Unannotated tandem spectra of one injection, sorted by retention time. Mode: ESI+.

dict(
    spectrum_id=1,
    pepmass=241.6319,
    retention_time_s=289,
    peakList={197.1187: 9999, 211.1362: 2890, 98.0560: 2505, 198.1242: 2140, 172.0389: 1105, 214.1248: 854, 183.1051: 797, 210.1238: 785, 196.1112: 702, 167.0898: 620, 106.0699: 583, 166.0774: 543, 116.0471: 531, 182.0943: 503, 146.0602: 431, 99.0653: 420, 215.1256: 408}
)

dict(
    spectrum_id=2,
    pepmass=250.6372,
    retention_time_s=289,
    peakList={197.1185: 9999, 211.1342: 2776, 98.0556: 2496, 196.1118: 1697, 198.1225: 1495, 106.0717: 1258, 214.1217: 594, 172.0411: 581, 212.1389: 480, 183.1029: 458, 166.0768: 444}
)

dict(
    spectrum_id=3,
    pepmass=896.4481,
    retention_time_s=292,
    peakList={136.0755: 9999, 864.4041: 9252, 217.1175: 8481, 625.2921: 6518, 763.3596: 6127, 625.7897: 5493, 773.8989: 5205, 738.3781: 4970, 681.8323: 4624, 774.3911: 4565, 547.2834: 4182, 682.3381: 4167, 676.3228: 3654, 738.8806: 3274, 865.4116: 3247, 575.7585: 2842, 764.3561: 2514, 576.2556: 2213, 682.8328: 2109, 774.8992: 2052, 460.2442: 1976, 485.2191: 1910}
)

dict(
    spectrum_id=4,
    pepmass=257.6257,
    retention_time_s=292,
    peakList={183.1031: 9999, 225.1133: 3979, 241.1311: 3257, 184.0861: 3037, 156.0907: 2771, 185.0905: 1883, 198.0755: 1837, 226.1154: 1379, 130.0655: 1114, 169.0554: 1094, 166.0722: 1041, 182.0951: 981, 238.1527: 961, 154.0758: 902, 198.1287: 875, 145.1003: 868, 158.0628: 856, 253.0971: 796, 118.0653: 749, 163.0610: 749, 200.0660: 736, 204.0597: 729}
)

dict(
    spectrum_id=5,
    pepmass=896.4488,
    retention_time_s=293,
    peakList={136.0753: 9999, 864.4042: 7333, 217.1175: 7250, 625.7929: 4851, 625.2939: 4536, 682.3356: 4382, 763.3556: 4277, 865.4043: 4094, 738.3760: 4004, 547.2845: 3935, 681.8331: 3545, 773.8953: 3198, 774.3954: 2324, 676.3225: 2195, 738.8741: 2148, 682.8370: 2047, 485.2154: 1958, 575.7545: 1742, 183.1013: 1732, 774.8962: 1551, 227.1764: 1473, 169.0952: 1452}
)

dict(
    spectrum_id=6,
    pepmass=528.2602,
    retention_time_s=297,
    peakList={239.1286: 9999, 183.1022: 3977, 240.1311: 1733, 184.1026: 678, 225.1130: 658, 184.0878: 551, 238.1215: 420}
)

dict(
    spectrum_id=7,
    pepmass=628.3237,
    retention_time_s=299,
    peakList={209.0820: 9999, 183.1021: 6313, 184.1045: 2030, 210.0853: 1843, 208.0751: 810, 355.1820: 615, 356.1917: 412}
)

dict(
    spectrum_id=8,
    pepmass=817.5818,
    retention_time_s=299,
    peakList={355.2633: 9999, 373.2741: 5414, 129.1010: 5146, 356.2601: 2790, 136.0741: 2156, 374.2764: 2029, 353.2249: 1689, 187.1092: 1583, 391.2864: 1567, 375.2183: 1483, 245.0840: 1446, 203.1199: 1366, 240.1312: 1282, 394.2214: 1266, 145.1010: 1261, 130.0504: 1202, 366.1477: 1171, 182.0861: 1149, 337.2483: 1133, 416.1681: 1117, 408.2243: 1070, 173.1239: 1059}
)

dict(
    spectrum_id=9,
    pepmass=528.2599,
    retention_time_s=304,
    peakList={239.1279: 9999, 183.1025: 2846, 240.1310: 1401, 238.1228: 767}
)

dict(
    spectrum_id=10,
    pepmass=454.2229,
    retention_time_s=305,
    peakList={183.1019: 9999, 184.1050: 1429, 182.0959: 1159}
)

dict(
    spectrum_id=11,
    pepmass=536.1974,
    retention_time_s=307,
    peakList={183.1021: 9999, 263.0585: 3484, 184.1063: 1082, 182.0957: 566, 264.0622: 495}
)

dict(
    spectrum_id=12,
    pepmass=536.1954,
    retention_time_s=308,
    peakList={183.1024: 9999, 263.0592: 3364, 184.1046: 1214, 182.0953: 750, 264.0630: 419}
)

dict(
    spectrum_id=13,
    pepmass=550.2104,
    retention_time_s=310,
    peakList={277.0747: 9999, 196.1093: 5590, 195.1019: 4052, 278.0782: 1562, 197.1136: 819, 276.0706: 445, 211.1333: 433}
)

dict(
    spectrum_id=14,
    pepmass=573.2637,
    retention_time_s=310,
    peakList={197.1175: 9999, 211.1340: 2245, 198.1216: 2029, 183.1022: 989, 196.1089: 701, 225.1124: 690, 212.1381: 510, 211.0954: 431}
)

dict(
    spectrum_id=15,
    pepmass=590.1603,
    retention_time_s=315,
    peakList={590.1609: 9999, 531.1468: 4934, 532.1498: 1534, 588.1631: 719, 529.1536: 389, 533.1511: 315, 472.1349: 295, 197.1164: 274}
)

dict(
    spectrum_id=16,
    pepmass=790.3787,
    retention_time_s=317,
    peakList={409.1609: 9999, 105.0691: 4724, 387.1789: 4516, 121.0643: 3098, 267.1208: 3010, 410.1638: 2719, 147.0648: 1520, 183.1013: 1461, 388.1789: 1310, 403.2418: 1271, 268.1249: 834, 401.2284: 799, 129.0514: 633, 406.2553: 545, 411.1638: 442, 129.1015: 437, 159.0877: 431}
)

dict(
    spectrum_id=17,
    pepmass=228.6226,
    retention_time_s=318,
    peakList={183.1019: 9999, 166.0751: 3130, 184.1081: 1957, 199.0743: 1459, 167.0806: 1030, 182.0925: 980, 174.0524: 892, 181.0854: 686, 147.0421: 518, 168.0816: 472, 200.0748: 463}
)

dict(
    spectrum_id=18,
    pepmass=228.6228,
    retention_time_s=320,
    peakList={183.1025: 9999, 182.0961: 4543, 184.1075: 3369, 166.0762: 2149, 156.0429: 1946, 167.0800: 1566, 199.0723: 1478, 146.0552: 1105, 147.0462: 1071, 200.0752: 1058, 118.0639: 868, 180.0781: 868, 94.0659: 854, 174.0611: 793, 157.0882: 752, 77.0388: 718, 155.0555: 705, 213.9125: 685, 219.0696: 665, 128.0466: 657, 84.9628: 617, 169.0974: 610}
)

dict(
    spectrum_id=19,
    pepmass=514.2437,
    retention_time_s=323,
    peakList={225.1126: 9999, 183.1018: 2820, 226.1164: 1540, 184.0874: 651, 224.1057: 528, 184.1023: 500}
)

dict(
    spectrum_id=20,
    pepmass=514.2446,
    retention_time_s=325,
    peakList={225.1119: 9999, 211.1328: 5737, 183.1013: 4311, 197.1180: 1424, 511.3013: 1092, 512.3348: 915, 226.1152: 808, 184.0835: 699, 184.1040: 584, 212.1371: 533, 511.3488: 516, 224.1113: 422}
)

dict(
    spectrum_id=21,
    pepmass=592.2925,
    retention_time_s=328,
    peakList={303.1597: 9999, 578.2755: 5707, 590.1557: 3720, 322.1644: 3369, 304.1646: 2429, 531.1439: 1980, 577.2792: 1717, 532.1480: 1046, 197.1163: 1027, 211.1358: 950, 472.1400: 921, 301.1447: 915, 302.1506: 818, 560.2646: 787, 579.2823: 778, 323.1516: 696, 467.2212: 662, 305.1646: 649, 198.1250: 578, 212.1397: 521, 321.1544: 484, 84.0809: 478}
)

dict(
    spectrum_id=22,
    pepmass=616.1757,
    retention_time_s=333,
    peakList={616.1749: 9999, 557.1624: 4108, 558.1654: 1382, 614.1799: 547, 559.1683: 317, 555.1661: 311, 498.1458: 174}
)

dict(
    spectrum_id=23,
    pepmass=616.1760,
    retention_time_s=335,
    peakList={616.1746: 9999, 557.1620: 3933, 558.1648: 1376, 614.1813: 694, 559.1655: 305, 555.1645: 222, 498.1499: 218}
)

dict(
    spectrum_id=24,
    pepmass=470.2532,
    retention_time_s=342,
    peakList={197.1180: 9999, 198.1207: 3410, 183.1017: 1888, 196.1109: 1433, 470.2523: 587}
)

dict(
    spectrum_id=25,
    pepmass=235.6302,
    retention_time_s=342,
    peakList={183.1013: 9999, 197.1169: 3413, 182.0945: 1277, 184.1051: 1205, 198.1236: 870, 181.0854: 527, 163.0614: 425, 196.1101: 421, 166.0763: 417}
)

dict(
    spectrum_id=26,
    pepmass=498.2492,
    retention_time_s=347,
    peakList={225.1121: 9999, 183.1015: 3039, 226.1149: 1521, 184.0861: 814, 224.1054: 447}
)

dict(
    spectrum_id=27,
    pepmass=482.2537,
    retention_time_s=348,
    peakList={211.1325: 9999, 197.1169: 8612, 482.2530: 5141, 212.1364: 1872, 198.1205: 1266, 211.0969: 733, 210.1265: 701, 196.1124: 645, 467.2287: 541}
)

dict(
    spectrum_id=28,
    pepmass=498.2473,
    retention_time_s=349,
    peakList={225.1119: 9999, 183.1015: 4069, 226.1159: 1716, 184.0865: 1042, 224.1072: 474}
)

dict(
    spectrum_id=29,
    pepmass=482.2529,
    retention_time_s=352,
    peakList={197.1179: 9999, 211.1325: 6948, 482.2564: 4033, 196.1119: 2237, 211.0987: 1522, 212.1326: 1426, 210.1262: 1388, 183.1015: 1295, 198.1202: 1254, 206.0195: 638, 362.3037: 634, 213.1315: 596, 86.0902: 573, 189.0084: 531, 464.3294: 531, 84.0804: 492, 370.2002: 492, 372.1395: 477, 116.9851: 469, 286.1083: 469, 167.0660: 461, 329.2475: 461}
)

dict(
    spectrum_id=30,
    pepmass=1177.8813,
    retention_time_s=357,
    peakList={357.2772: 9999, 358.2809: 2568, 375.2874: 1498, 785.5899: 1193, 339.2663: 619, 786.5915: 505}
)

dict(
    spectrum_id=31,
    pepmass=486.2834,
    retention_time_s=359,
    peakList={197.1171: 9999, 211.1325: 6225, 486.2812: 2834, 198.1211: 1744, 196.1102: 1443, 212.1362: 1160, 484.2672: 845}
)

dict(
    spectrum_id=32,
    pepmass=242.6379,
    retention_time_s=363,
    peakList={197.1175: 9999, 198.1213: 1363, 196.1109: 1055, 211.1320: 627, 182.0953: 435, 163.0623: 419}
)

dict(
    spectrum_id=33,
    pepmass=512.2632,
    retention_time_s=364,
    peakList={239.1276: 9999, 183.1012: 4392, 240.1302: 1859, 184.0847: 1183, 197.1173: 673, 238.1217: 598, 182.1010: 468, 241.1319: 453}
)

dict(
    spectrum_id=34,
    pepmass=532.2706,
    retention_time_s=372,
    peakList={211.1331: 9999, 197.1178: 3630, 212.1364: 1752, 440.2781: 861, 529.3655: 764, 210.1274: 624, 198.1202: 465}
)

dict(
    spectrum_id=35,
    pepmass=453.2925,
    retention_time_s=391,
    peakList={453.2900: 9999, 197.1176: 5561, 366.2592: 5405, 211.1316: 2737, 183.1031: 1241, 367.2650: 1196, 450.3505: 1138, 435.2799: 1030, 159.1115: 660, 451.3646: 597, 137.1315: 516, 211.1618: 485, 131.0830: 458, 348.2475: 435, 397.3091: 429, 155.0092: 420, 196.1144: 413, 441.2440: 397, 146.1011: 377, 241.1896: 375, 391.2892: 370, 212.1402: 330}
)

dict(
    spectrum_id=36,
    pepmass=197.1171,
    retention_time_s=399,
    peakList={197.1171: 9999, 155.0828: 6865, 182.0939: 5307, 181.0863: 2785, 154.0764: 1175, 183.0954: 1050, 167.0812: 806, 156.0874: 799, 166.0774: 767, 153.0670: 750, 168.0893: 561, 195.1024: 528, 180.0788: 361, 165.0680: 310, 152.0621: 291}
)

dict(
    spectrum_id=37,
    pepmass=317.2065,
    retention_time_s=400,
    peakList={105.0731: 9999, 117.0674: 8059, 109.0757: 7916, 241.0711: 6687, 107.0855: 6353, 173.0973: 5831, 149.0735: 5642, 145.0997: 5308, 140.1398: 5262, 194.1026: 5213, 301.1155: 4882, 190.0331: 4836, 130.9564: 4644, 149.1330: 4551, 277.0751: 4551, 105.0287: 4456, 161.0955: 4218, 131.0897: 4171, 137.1096: 4076, 146.0351: 4076, 152.1477: 4029, 172.0117: 3983}
)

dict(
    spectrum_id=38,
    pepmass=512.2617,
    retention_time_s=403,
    peakList={225.1117: 9999, 184.0853: 2629, 226.1151: 1693, 224.1056: 550, 185.0889: 468}
)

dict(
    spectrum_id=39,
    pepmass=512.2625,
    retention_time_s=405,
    peakList={225.1122: 9999, 184.0853: 3222, 226.1142: 2005, 224.1069: 588}
)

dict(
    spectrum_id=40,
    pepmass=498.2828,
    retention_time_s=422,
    peakList={211.1323: 9999, 197.1167: 4655, 498.2823: 3493, 212.1359: 1714, 198.1202: 730}
)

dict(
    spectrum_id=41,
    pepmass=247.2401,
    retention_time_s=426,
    peakList={197.1174: 9999, 211.1332: 1355, 196.1111: 1278, 198.1194: 828, 183.1013: 545, 212.1376: 454}
)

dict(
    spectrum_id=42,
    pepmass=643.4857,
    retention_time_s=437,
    peakList={345.2369: 9999, 343.2216: 5219, 321.2371: 4995, 346.2410: 2374, 322.2430: 1199, 344.2278: 693}
)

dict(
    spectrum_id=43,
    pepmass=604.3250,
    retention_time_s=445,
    peakList={604.3246: 9999, 303.1571: 4526, 317.1724: 4272, 318.1740: 1445, 304.1631: 1115, 302.1511: 914, 589.2933: 727, 316.1656: 649, 323.2565: 582, 337.1000: 482, 322.2702: 436, 323.2919: 397, 324.2653: 370, 290.2764: 342, 321.2369: 328, 572.2921: 328, 249.1549: 316, 197.1184: 309, 290.1138: 302, 383.1990: 300, 537.8116: 300, 209.0820: 286}
)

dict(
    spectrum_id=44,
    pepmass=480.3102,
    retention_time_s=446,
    peakList={416.3145: 9999, 417.3221: 5248, 166.0498: 2605, 156.0640: 2312, 161.1311: 1252, 243.1761: 1210, 149.0248: 1181, 187.0331: 1181, 196.1112: 1160, 184.0813: 1110, 361.3068: 1074, 478.2968: 1066, 102.0622: 973, 416.3663: 845, 182.0969: 823, 314.9901: 823, 175.1428: 816, 222.1101: 816, 161.0922: 809, 196.0395: 787, 318.3809: 773, 328.2000: 773}
)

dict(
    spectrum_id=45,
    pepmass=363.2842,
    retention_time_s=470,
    peakList={363.2858: 9999, 167.0013: 1853, 189.0032: 1825, 140.9814: 1658, 155.0010: 1556, 91.0517: 1506, 181.0116: 1161, 134.9923: 1155, 179.0339: 1138, 185.0132: 1133, 343.1794: 1032, 168.9757: 987, 186.9871: 954, 171.0106: 943, 142.9778: 921, 153.9900: 887, 114.9681: 804, 200.9648: 804, 211.1404: 798, 170.9904: 776, 361.1999: 759, 205.0501: 737}
)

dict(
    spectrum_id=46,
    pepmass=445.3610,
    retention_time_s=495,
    peakList={165.0898: 9999, 443.3297: 5869, 442.3231: 4082, 132.1015: 3713, 191.1033: 3383, 145.0972: 2663, 205.1248: 2494, 133.1009: 1864, 331.2091: 1833, 105.0689: 1684, 203.1037: 1673, 175.1097: 1625, 86.0972: 1564, 149.0935: 1544, 157.1004: 1494, 171.1124: 1459, 159.0773: 1429, 189.1259: 1334, 121.1040: 1315, 173.0928: 1310, 187.1125: 1294, 109.0997: 1249}
)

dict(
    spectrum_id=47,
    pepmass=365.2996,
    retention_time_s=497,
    peakList={365.2994: 9999, 185.0063: 2494, 157.0127: 2444, 132.9955: 2231, 140.9813: 2186, 151.0061: 2168, 189.0033: 2131, 203.0224: 2113, 142.9770: 1941, 130.9981: 1850, 174.9861: 1415, 167.0025: 1315, 187.0031: 1274, 169.0151: 1170, 346.3082: 1138, 149.0109: 1116, 205.0284: 1111, 237.0371: 1039, 191.0183: 1030, 183.1025: 1007, 152.9788: 1002, 154.9943: 975}
)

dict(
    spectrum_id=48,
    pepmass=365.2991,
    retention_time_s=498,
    peakList={365.2988: 9999, 187.0036: 1562, 149.0088: 1549, 203.0219: 1496, 185.0097: 1483, 140.9862: 1278, 142.9978: 1254, 130.9996: 1177, 205.0134: 1132, 174.9866: 1111, 165.0065: 927, 186.0084: 913, 142.9777: 854, 153.9934: 833, 170.9930: 826, 150.9995: 774, 205.0500: 774, 181.0280: 740, 143.9776: 680, 163.0052: 674, 190.9962: 635, 153.0202: 629}
)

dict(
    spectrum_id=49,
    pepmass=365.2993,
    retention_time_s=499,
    peakList={365.3002: 9999, 185.0116: 1684, 189.0031: 1407, 205.0121: 759, 187.0049: 730, 195.0319: 696, 128.9851: 691, 157.9947: 687, 174.9897: 677, 199.0225: 677, 226.0435: 673, 144.9939: 668, 151.0079: 615, 166.9965: 587, 163.9742: 582, 130.9984: 577, 219.0358: 563, 187.0622: 558, 239.8188: 525, 132.9976: 515, 142.9984: 506, 203.0179: 501}
)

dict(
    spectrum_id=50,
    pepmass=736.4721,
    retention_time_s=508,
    peakList={183.1005: 9999, 447.3449: 5815, 185.1169: 3437, 448.3457: 3252, 184.1039: 1525, 719.4633: 1163, 263.2354: 703, 182.0952: 652, 718.4592: 630, 295.1839: 460, 720.4642: 453}
)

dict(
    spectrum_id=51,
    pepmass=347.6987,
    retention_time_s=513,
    peakList={197.1159: 9999, 211.1313: 5317, 198.1192: 1030, 196.1118: 747, 212.1330: 724}
)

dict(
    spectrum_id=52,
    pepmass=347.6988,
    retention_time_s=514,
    peakList={197.1166: 9999, 211.1315: 4384, 198.1196: 1254, 212.1346: 916, 196.1096: 483, 314.1717: 435}
)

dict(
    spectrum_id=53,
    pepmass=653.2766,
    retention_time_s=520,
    peakList={597.2155: 9999, 541.1508: 7621, 653.2771: 5810, 409.0590: 4875, 329.0941: 3567, 598.2186: 2364, 352.9971: 2262, 542.1542: 1946, 147.1166: 1260, 410.0647: 1236, 273.0334: 879, 197.0042: 851, 485.0927: 745, 599.2154: 706, 330.1016: 685, 385.1511: 533, 99.0272: 527}
)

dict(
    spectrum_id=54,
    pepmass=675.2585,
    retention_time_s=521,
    peakList={675.2582: 9999, 407.1392: 5717, 203.0191: 4223, 185.0095: 2810, 365.1943: 2328, 205.0144: 1793, 187.0046: 1187, 408.1392: 1050, 237.1127: 836, 367.1918: 612, 366.1950: 496, 195.0640: 385, 409.1390: 354, 201.0027: 344, 131.0000: 254, 189.0057: 246, 239.1060: 234, 368.1852: 231}
)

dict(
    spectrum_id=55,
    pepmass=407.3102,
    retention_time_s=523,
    peakList={185.0080: 9999, 203.0188: 6352, 187.0061: 3054, 205.0166: 2873, 130.9985: 2634, 149.0083: 1919, 181.0497: 1578, 132.9944: 1501, 182.9933: 1145, 145.0150: 1128, 153.0192: 1036, 171.0287: 989, 183.0399: 980, 174.9874: 945, 201.0024: 905, 140.9851: 888, 237.1125: 878, 235.0964: 870, 239.0501: 865, 195.0657: 856, 170.9900: 843, 186.0115: 829}
)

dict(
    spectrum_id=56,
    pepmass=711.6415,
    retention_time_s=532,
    peakList={367.3156: 9999, 368.3187: 3127, 421.3362: 1918, 183.0999: 1204, 369.3166: 1162, 552.4828: 983, 392.2725: 749, 140.0661: 725, 709.5531: 725, 197.1138: 719, 219.0095: 719, 448.3623: 695, 463.1540: 647, 145.0983: 641, 311.2332: 629, 555.5328: 629, 184.1057: 623, 709.5066: 617, 132.1014: 611, 407.3047: 611, 312.1418: 599, 261.2223: 581}
)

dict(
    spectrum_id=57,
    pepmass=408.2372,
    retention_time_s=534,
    peakList={189.0035: 9999, 174.9873: 6010, 185.0075: 5327, 199.0229: 3789, 170.9935: 3430, 203.0170: 3037, 190.9979: 2602, 167.0370: 2385, 217.0324: 2198, 209.0825: 2043, 157.0151: 2033, 185.0463: 1897, 181.0540: 1505, 131.0008: 1477, 227.0564: 1363, 143.0011: 1285, 269.1030: 1285, 187.0097: 1249, 195.0693: 1194, 153.0187: 1144, 199.0019: 1108, 145.0149: 1103}
)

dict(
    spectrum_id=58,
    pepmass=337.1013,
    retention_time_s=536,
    peakList={256.2603: 9999, 257.2636: 2080, 149.1069: 418}
)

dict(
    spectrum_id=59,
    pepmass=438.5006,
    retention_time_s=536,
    peakList={438.4971: 9999, 121.0998: 287, 266.2821: 287, 403.8206: 283, 184.0698: 258, 151.0735: 255, 161.1305: 255, 147.0101: 246, 226.1306: 237, 186.0780: 233, 105.0695: 221, 209.1243: 219, 302.0770: 217, 367.1862: 212, 217.8874: 203, 303.2719: 201, 268.7485: 196, 162.9908: 194, 307.1802: 191, 399.2646: 191, 279.1542: 189, 423.1927: 189}
)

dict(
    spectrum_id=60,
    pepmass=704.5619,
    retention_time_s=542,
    peakList={184.0696: 9999, 524.5018: 4104, 270.2767: 2192, 542.5029: 1916, 525.4986: 1267, 185.0739: 1096, 507.4818: 997, 506.4818: 870, 252.2666: 862, 373.1818: 807, 578.5009: 663, 133.9795: 604, 86.0940: 595, 509.1907: 595, 184.0087: 591, 269.1079: 591, 105.0689: 568, 562.5069: 514, 231.1494: 505, 187.0192: 482, 508.6982: 478, 560.5144: 478}
)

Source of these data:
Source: Mus musculus
Instrument: impact
Study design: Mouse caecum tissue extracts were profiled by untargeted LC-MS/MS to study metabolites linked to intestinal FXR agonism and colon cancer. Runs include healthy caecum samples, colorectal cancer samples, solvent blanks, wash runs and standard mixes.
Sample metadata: method: C18 RP-UHPLC, Bruker Maxis Impact, positive ESI; health: healthy; material: caecum tissue; extract: methanol-water (1:1)
Dataset: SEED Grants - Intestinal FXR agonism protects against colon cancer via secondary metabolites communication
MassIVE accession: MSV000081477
